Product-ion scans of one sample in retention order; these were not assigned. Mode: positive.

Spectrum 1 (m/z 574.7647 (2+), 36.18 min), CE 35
173.046:9 201.000:10 269.060:4 310.271:7 314.125:7 411.366:7 425.938:27 465.995:3 474.900:100 475.873:5 511.378:6 517.503:18 525.878:80 526.507:58 540.433:6 566.020:27 640.624:4 668.402:5 737.440:10 738.463:8 741.508:8 817.398:4 835.407:53 836.411:13 839.229:5 850.513:25 851.537:12 904.379:11 905.445:4 930.493:3 931.474:5 948.412:73 949.413:33 950.364:6 984.287:5 1002.377:4

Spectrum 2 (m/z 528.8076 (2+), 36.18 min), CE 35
279.155:37 280.278:6 376.137:2 392.183:4 424.574:11 425.475:2 429.749:1 438.517:11 447.450:2 506.090:2 520.146:9 566.486:3 567.544:1 570.446:2 647.479:3 648.526:1 665.531:7 666.608:2 720.401:1 750.739:1 760.581:7 761.641:3 778.551:100 779.556:41 780.628:9 793.471:1

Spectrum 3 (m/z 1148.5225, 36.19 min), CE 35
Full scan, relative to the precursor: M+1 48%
850.491:1 886.447:2 904.469:3 1032.579:5 1050.541:100 1130.533:9

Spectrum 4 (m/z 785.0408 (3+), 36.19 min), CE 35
274.110:7 292.045:4 537.333:3 591.025:2 634.186:4 671.568:3 686.445:2 688.184:21 703.710:19 766.719:1 767.542:4 768.471:2 805.146:38 886.168:51 887.142:1 917.502:2 918.229:1 948.093:1 950.475:26 951.154:11 1006.492:1 1031.638:100 1032.681:1 1063.266:4 1806.561:2 1854.859:2 1949.958:4 1956.102:3 1956.868:2 1958.444:2 1975.803:5 1988.130:4 1998.934:3

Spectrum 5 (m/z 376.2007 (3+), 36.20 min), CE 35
197.000:2 224.910:7 226.101:2 263.069:6 290.301:4 298.684:8 321.306:11 341.368:12 349.348:1 353.187:30 355.034:19 355.916:2 358.743:3 361.188:2 364.534:100 365.542:2 366.779:2 369.850:4 370.480:2 378.831:18 400.194:11 409.843:1 423.902:8 425.338:2 432.885:1 434.258:16 435.048:2 442.800:24 443.456:1 468.209:2 476.243:3 481.556:1 494.457:8 513.337:10 546.443:5 596.467:1

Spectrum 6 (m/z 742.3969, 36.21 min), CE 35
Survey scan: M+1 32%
284.160:17 300.181:2 320.219:2 337.142:2 342.099:3 351.183:2 355.378:2 365.157:8 369.203:8 371.179:1 379.363:3 383.204:21 397.299:38 399.230:3 423.248:1 436.449:2 450.380:3 451.369:3 464.327:7 466.263:1 468.377:23 478.362:19 482.411:3 489.333:2 496.366:99 549.413:4 550.332:5 566.917:2 567.521:28 577.383:20 595.413:100 625.335:3 643.472:33 692.793:1 696.545:3 724.459:14

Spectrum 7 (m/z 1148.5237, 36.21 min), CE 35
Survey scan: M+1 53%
850.502:1 886.489:1 904.404:3 1032.571:5 1050.563:100 1130.476:7

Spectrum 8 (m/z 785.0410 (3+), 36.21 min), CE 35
274.078:11 292.181:7 537.195:2 540.678:2 591.087:7 634.183:6 654.549:1 657.158:2 682.408:2 686.401:2 688.219:31 690.984:3 703.639:34 766.755:4 767.638:4 768.578:3 772.135:2 805.200:68 861.223:2 886.188:78 917.892:5 950.679:55 1031.529:100 1032.151:35 1063.190:4 1846.968:2 1928.458:3 1951.098:2 1955.554:3 1957.333:2 1967.007:2 1968.774:3 1976.951:3 1987.171:3 1992.465:5 1996.081:7

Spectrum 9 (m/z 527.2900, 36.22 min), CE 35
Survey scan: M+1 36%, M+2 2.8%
235.212:4 244.105:4 245.190:4 251.127:3 263.164:100 299.189:3 364.297:4 382.338:5 384.215:3 393.258:8 396.810:11 400.318:6 411.236:18 412.345:8 413.313:3 414.288:10 425.349:4 427.465:3 434.036:40 442.837:20 445.356:13 450.453:3 454.318:29 471.156:8 474.217:3 486.654:5 491.661:5 494.368:7 504.930:10 508.534:7 509.389:6 510.277:13 513.313:8 517.747:8 518.826:14 519.472:7

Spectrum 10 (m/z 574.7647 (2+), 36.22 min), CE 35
173.054:6 201.018:10 269.111:4 310.215:4 314.174:5 411.373:6 425.839:11 426.514:7 474.960:74 475.905:9 511.235:4 517.270:7 518.048:7 526.089:100 526.965:9 527.769:3 531.578:3 540.470:7 566.035:24 566.885:5 640.466:5 668.507:4 737.445:4 738.431:4 741.556:5 835.354:34 836.432:15 837.497:4 850.514:15 851.593:11 904.419:6 905.452:3 948.434:60 949.435:24 950.445:7 984.333:4

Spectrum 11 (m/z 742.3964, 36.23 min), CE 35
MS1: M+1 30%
243.168:2 284.082:18 300.156:2 301.301:2 320.156:2 342.266:3 351.240:2 355.323:4 365.237:8 369.340:5 379.286:2 383.317:21 397.193:38 399.233:4 423.222:2 441.134:1 450.326:5 451.318:2 464.301:7 466.355:2 468.293:24 478.349:19 482.178:4 496.322:100 549.748:2 550.483:4 567.392:26 577.434:18 579.318:2 595.325:96 607.206:2 625.193:3 643.418:27 696.398:2 706.402:1 724.525:15

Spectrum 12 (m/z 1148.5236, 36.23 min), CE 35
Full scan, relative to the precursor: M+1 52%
850.620:1 886.519:1 904.540:2 1032.553:5 1050.579:100 1130.471:8

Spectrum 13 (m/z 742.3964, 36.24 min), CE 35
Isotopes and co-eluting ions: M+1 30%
284.140:20 285.144:5 342.159:3 355.325:3 365.221:9 369.354:7 379.246:4 383.239:20 384.282:5 397.227:37 398.248:15 399.302:4 450.387:3 451.432:4 464.331:7 465.438:3 468.329:23 469.315:10 478.308:15 479.369:7 482.341:3 496.339:100 497.314:42 550.398:5 551.308:3 567.393:28 568.489:14 577.391:15 578.377:9 595.343:97 596.465:57 625.431:4 643.425:21 644.406:17 724.423:11 725.470:11

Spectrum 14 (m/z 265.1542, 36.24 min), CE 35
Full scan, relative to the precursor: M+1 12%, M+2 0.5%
166.001:64 167.026:100 220.179:10 237.777:5 248.124:12

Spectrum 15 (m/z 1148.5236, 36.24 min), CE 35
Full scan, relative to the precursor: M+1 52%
640.513:1 850.465:1 886.583:2 904.429:3 905.489:1 1032.552:5 1033.653:3 1050.648:100 1051.582:45 1130.532:9 1131.593:5

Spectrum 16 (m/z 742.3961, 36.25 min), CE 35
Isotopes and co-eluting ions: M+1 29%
243.204:1 284.132:18 300.143:3 320.226:3 337.069:2 342.239:3 355.252:5 365.178:7 369.354:6 371.208:2 379.153:5 383.260:21 397.211:35 399.260:2 423.280:3 441.323:2 450.370:4 451.229:2 464.287:6 468.398:22 478.372:20 482.306:5 496.378:100 549.300:2 550.292:5 567.401:28 577.448:24 595.401:100 613.500:1 625.455:2 643.418:34 696.311:1 724.490:17

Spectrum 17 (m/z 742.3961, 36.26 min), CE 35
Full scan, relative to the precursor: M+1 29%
284.150:17 285.153:3 300.066:3 320.226:3 342.301:3 355.321:4 365.161:8 369.326:5 379.244:3 383.274:21 384.364:3 397.244:34 398.277:9 399.222:4 450.434:4 451.336:3 464.290:6 468.309:25 469.338:6 478.313:18 479.381:6 482.354:3 496.314:96 497.341:26 550.303:3 567.425:20 568.422:8 577.410:16 578.384:5 595.346:100 596.349:34 625.407:3 643.412:28 644.485:10 724.457:14 725.466:6

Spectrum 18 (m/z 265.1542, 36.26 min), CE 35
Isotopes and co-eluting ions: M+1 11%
166.002:52 166.968:100 220.144:11 247.973:10

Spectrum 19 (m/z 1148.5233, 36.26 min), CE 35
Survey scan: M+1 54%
668.410:1 741.460:1 850.594:1 886.518:2 904.523:3 1032.577:4 1033.530:3 1050.615:100 1051.612:41 1130.522:8 1131.536:4

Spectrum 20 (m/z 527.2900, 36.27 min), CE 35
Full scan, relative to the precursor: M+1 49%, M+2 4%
244.174:9 245.257:4 263.143:100 288.138:5 289.136:3 310.233:4 382.231:12 393.332:8 396.063:4 396.930:10 400.273:11 411.290:22 412.244:5 414.217:11 426.434:4 434.150:53 442.777:29 445.383:19 454.366:36 462.332:3 470.864:12 471.576:10 486.785:5 494.450:3 499.336:3 500.675:3 504.863:16 508.539:14 509.402:4 510.354:11 513.219:11 514.573:10 517.231:5 517.907:4 518.834:21 519.483:10

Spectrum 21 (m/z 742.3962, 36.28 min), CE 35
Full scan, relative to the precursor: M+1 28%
284.100:18 285.185:3 300.172:3 342.203:3 355.242:3 365.165:10 369.330:7 379.291:3 383.265:18 384.308:5 397.269:41 398.295:10 399.294:3 423.208:3 450.319:3 451.367:4 464.372:6 468.326:25 469.437:8 478.308:21 479.294:8 482.286:4 496.331:97 497.317:37 550.388:5 567.421:24 568.399:11 577.329:16 578.414:8 595.358:100 596.354:42 643.352:27 644.412:16 696.549:3 724.357:13 725.453:6

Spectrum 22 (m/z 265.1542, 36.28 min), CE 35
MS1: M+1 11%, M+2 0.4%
166.010:56 167.090:100 220.149:13 236.927:1 237.846:4 248.061:13

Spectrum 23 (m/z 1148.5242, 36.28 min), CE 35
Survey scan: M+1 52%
668.425:1 850.527:1 886.470:2 904.483:3 1032.556:5 1033.574:2 1050.624:100 1051.689:47 1130.526:8 1131.550:4

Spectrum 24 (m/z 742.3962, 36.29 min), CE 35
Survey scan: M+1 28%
284.141:17 285.152:10 365.294:7 370.325:7 383.231:9 384.315:15 385.283:9 397.248:25 398.213:28 399.238:20 451.433:5 452.413:6 465.324:6 468.363:9 469.364:21 470.432:17 478.265:10 479.381:17 480.378:14 496.310:41 497.336:88 498.315:74 567.569:6 568.451:20 569.390:23 577.416:7 578.504:15 579.399:18 595.350:20 596.365:77 597.380:100 627.441:5 644.386:21 645.413:31 725.835:15 726.527:21

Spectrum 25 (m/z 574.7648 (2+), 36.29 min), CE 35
173.084:4 201.041:9 269.224:3 310.277:4 314.011:3 411.376:7 425.932:21 474.938:75 475.852:6 511.299:4 517.529:11 526.035:100 526.975:11 540.277:6 566.084:27 567.018:4 640.290:5 641.500:2 668.528:4 737.432:5 738.387:6 739.547:4 741.453:4 742.352:2 835.335:35 836.416:14 837.405:4 850.505:16 851.584:7 852.540:3 904.521:5 905.457:3 948.437:58 949.496:27 950.518:6 1002.380:4

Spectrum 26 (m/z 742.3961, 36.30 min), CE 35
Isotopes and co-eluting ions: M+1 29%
284.128:17 285.168:20 286.150:11 366.245:7 369.361:7 370.269:8 371.346:7 383.257:19 384.202:15 385.174:10 397.215:24 398.241:35 399.266:18 452.340:8 468.430:11 469.319:25 470.429:17 478.414:7 479.334:16 480.246:8 496.302:47 497.302:95 498.428:79 567.428:10 568.341:27 569.404:22 577.501:8 578.356:18 579.416:18 595.478:38 596.382:89 597.477:100 644.295:38 645.413:40 725.716:13 726.557:25

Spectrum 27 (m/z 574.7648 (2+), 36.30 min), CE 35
173.098:5 200.971:11 310.285:4 314.098:4 411.238:7 412.256:2 426.099:19 474.922:74 475.853:7 511.166:4 517.212:7 517.975:6 526.049:100 527.000:10 540.350:7 566.033:24 566.900:3 668.433:5 737.400:6 738.339:7 740.833:2 741.460:6 821.248:3 835.382:31 836.372:15 837.500:4 839.196:3 850.522:16 851.515:7 852.574:2 904.458:7 948.437:50 949.452:22 950.422:6 984.299:2 1002.433:3

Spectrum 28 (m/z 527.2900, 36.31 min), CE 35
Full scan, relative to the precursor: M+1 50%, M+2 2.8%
226.083:5 244.083:11 263.113:100 288.236:7 354.323:4 367.314:4 379.237:8 382.290:15 393.311:10 394.279:5 396.137:6 396.842:8 400.260:10 411.281:28 412.222:7 414.229:10 425.068:7 426.239:7 434.085:70 442.874:25 445.284:17 454.270:42 463.802:7 465.743:5 470.890:11 491.800:5 499.302:4 504.960:26 508.422:17 509.566:4 510.446:14 513.383:12 514.572:26 517.748:11 518.693:16 519.431:11

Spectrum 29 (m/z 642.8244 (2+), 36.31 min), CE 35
284.210:1 302.182:20 383.232:1 401.323:2 512.322:2 532.247:1 540.884:2 544.473:3 569.457:1 625.462:2 751.463:1 770.501:2 775.219:4 884.564:5 966.594:1 983.566:100 984.687:7

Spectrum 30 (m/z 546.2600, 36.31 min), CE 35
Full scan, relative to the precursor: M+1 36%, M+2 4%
217.167:5 244.984:5 320.129:13 340.182:8 358.241:2 399.174:1 425.118:38 453.116:100 471.284:11 510.207:2 528.186:53

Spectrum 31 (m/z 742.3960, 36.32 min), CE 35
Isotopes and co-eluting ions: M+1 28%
284.123:16 285.139:14 286.283:6 365.248:7 366.284:7 370.316:6 383.319:14 384.231:16 385.317:10 397.190:19 398.201:33 399.249:20 451.406:7 468.270:17 469.314:21 470.345:16 478.267:10 479.311:16 480.322:13 496.290:46 497.328:96 498.322:66 552.419:6 567.410:8 568.399:21 569.449:17 577.211:8 578.412:17 579.467:16 595.488:28 596.402:71 597.392:100 644.471:28 645.501:26 725.870:10 726.532:12

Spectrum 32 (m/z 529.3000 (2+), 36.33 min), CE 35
263.253:1 264.189:1 265.255:3 279.121:37 280.165:3 392.307:4 415.876:2 424.574:11 429.336:1 438.591:7 447.684:2 455.239:1 505.871:2 506.633:1 520.011:7 521.046:1 566.479:2 570.631:2 647.699:2 665.540:6 666.624:2 720.454:1 750.304:1 760.539:6 761.512:4 778.582:100 779.566:39 780.551:6 792.513:2 793.479:5 794.557:1

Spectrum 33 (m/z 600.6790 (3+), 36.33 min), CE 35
279.100:20 280.211:4 392.243:4 473.366:3 473.998:3 528.261:6 531.354:4 533.628:31 534.327:15 540.793:8 577.484:4 583.628:7 584.428:4 586.141:5 589.658:16 590.338:12 653.503:4 660.813:10 667.550:10 696.339:3 705.336:3 709.057:3 727.489:8 735.535:80 736.210:73 747.955:3 752.804:12 761.762:100 762.703:20 791.344:3 799.672:22 855.505:8 945.567:6 946.588:4 1191.811:20 1192.794:14

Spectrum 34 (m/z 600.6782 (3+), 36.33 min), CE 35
279.130:14 280.232:2 428.289:3 473.570:4 525.265:2 527.953:7 529.086:3 531.362:3 533.584:35 540.449:5 546.644:8 568.467:3 577.215:5 583.979:12 589.288:4 589.915:26 645.625:2 660.567:10 661.235:2 667.534:4 705.333:4 727.355:6 735.716:100 736.693:8 747.527:3 752.996:5 761.770:84 762.612:5 764.690:2 778.436:3 799.769:22 855.683:3 945.727:4 1191.808:24 1192.734:12 1193.772:2

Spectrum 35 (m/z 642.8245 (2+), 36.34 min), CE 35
244.174:1 284.103:1 302.148:21 383.172:1 401.202:3 492.403:1 512.250:3 544.416:4 625.350:2 628.498:1 633.642:1 657.557:1 751.732:1 770.574:2 775.271:1 843.477:1 884.459:6 966.608:2 983.589:100 984.653:2 1039.633:1 1040.673:3

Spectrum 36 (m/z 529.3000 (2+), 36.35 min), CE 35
263.215:2 265.164:7 279.145:39 280.128:5 332.491:1 376.015:1 389.848:1 392.331:4 424.542:7 429.370:1 434.533:2 438.450:9 447.372:2 505.722:1 519.843:5 520.557:5 566.538:2 570.507:2 648.438:1 665.446:6 666.448:2 720.535:2 760.619:7 761.651:4 778.563:100 779.528:37 780.721:8 792.831:2 793.576:3

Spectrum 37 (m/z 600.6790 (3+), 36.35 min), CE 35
279.104:15 280.196:3 284.277:2 473.324:6 528.080:3 528.851:5 531.229:3 533.665:30 540.427:4 577.564:4 583.967:12 586.033:3 589.853:22 590.620:5 653.633:3 660.781:8 661.594:2 667.494:6 696.126:3 704.915:2 727.416:8 728.365:2 735.753:100 736.734:17 747.861:2 753.260:3 761.694:65 762.502:26 790.928:3 799.924:18 855.516:4 945.601:5 1191.706:17 1192.710:10 1193.807:3 1319.953:3

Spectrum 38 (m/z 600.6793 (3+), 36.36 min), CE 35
279.098:16 473.539:6 525.111:3 527.699:5 528.569:4 531.401:2 533.582:31 540.573:6 546.819:4 583.932:8 585.943:3 588.279:2 589.896:23 645.095:3 652.228:3 653.559:3 660.649:8 661.281:2 667.582:5 668.508:3 705.016:3 705.736:2 727.458:5 735.815:100 747.862:3 752.771:8 761.734:66 762.807:4 764.558:2 795.621:2 799.865:19 855.398:3 856.526:2 945.604:7 1191.701:17 1192.762:11

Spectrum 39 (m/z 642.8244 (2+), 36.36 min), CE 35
244.199:1 284.126:1 302.177:21 383.296:2 401.381:3 440.412:2 492.364:1 512.313:3 544.330:4 569.323:1 625.301:2 628.394:1 770.478:2 843.506:2 844.463:2 884.589:5 966.607:1 983.551:100 984.652:3 1039.635:4 1040.651:3

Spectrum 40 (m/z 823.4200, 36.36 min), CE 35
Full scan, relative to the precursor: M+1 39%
341.131:11 410.134:6 422.087:6 428.150:10 429.288:8 523.167:4 524.316:9 536.389:6 541.324:13 542.392:18 559.189:100 560.283:44 566.294:7 575.601:4 606.594:5 690.811:9 694.380:5 699.899:16 709.217:5 720.336:4 727.100:7 733.995:4 738.228:12 740.959:6 741.958:4 742.780:7 747.238:27 751.285:9 756.244:56 757.261:12 764.904:31 765.593:22 766.586:4 774.302:10 804.972:6 809.402:4

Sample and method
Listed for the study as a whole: food metagenome, blank sample
MS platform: LTQ-FT (Thermo Fisher Scientific)
Sample: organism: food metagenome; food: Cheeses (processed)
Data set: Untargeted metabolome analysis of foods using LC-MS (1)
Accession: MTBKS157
